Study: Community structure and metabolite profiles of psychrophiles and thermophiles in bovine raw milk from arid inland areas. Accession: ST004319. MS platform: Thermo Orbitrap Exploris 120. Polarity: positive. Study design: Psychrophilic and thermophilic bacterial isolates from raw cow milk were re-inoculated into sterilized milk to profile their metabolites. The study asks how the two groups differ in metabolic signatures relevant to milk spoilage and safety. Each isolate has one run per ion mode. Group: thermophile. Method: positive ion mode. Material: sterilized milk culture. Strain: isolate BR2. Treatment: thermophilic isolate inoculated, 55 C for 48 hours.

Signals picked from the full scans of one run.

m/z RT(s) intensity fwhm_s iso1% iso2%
504.2816 370 1.8e5 4 - -
311.2228 370 1.2e5 7 - -
408.3529 370 1.2e5 5 - -
602.5240 370 9.9e4 3 - -
532.3142 370 6.1e4 3 - -
748.6225 370 5.8e4 7 - -
547.4949 370 5.0e4 2 - -
353.2471 370 4.9e4 2 - -
299.2591 370 1.1e5 3 - -
237.1856 370 1.1e5 3 - -
159.9696 370 7.4e4 4 - -
427.2332 370 6.5e4 2 - -
283.2279 370 6.2e4 5 - -
354.3002 370 6.0e4 3 - -
689.0063 370 9.1e4 3 - -
320.2571 370 8.3e4 2 - -
553.5117 370 5.7e4 3 - -
184.0739 370 5.1e4 8 - -
262.1808 371 1.1e5 7 - -
817.6533 371 8.6e4 2 - -
872.5788 371 7.4e4 9 - -
786.5376 371 6.8e4 2 - -
621.7116 371 6.6e4 2 - -
904.5688 371 6.5e4 3 - -
310.3116 371 6.5e4 14 - -
745.5009 371 6.1e4 2 - -
597.4897 371 5.8e4 7 - -
530.3843 371 5.4e4 1 - -
297.0835 371 4.1e5 2 26 -
350.3430 371 2.3e5 3 32 -
338.4001 371 1.0e5 4 - -
280.2645 371 9.7e4 3 - -
772.5190 371 8.1e4 2 - -
879.7480 371 6.8e4 10 - -
593.4433 371 6.3e4 2 - -
789.6760 371 6.1e4 10 - -
368.3541 371 2.6e5 3 - -
816.7032 371 2.1e5 33 - -
526.4338 371 1.1e5 5 - -
281.2482 371 9.2e4 4 - -
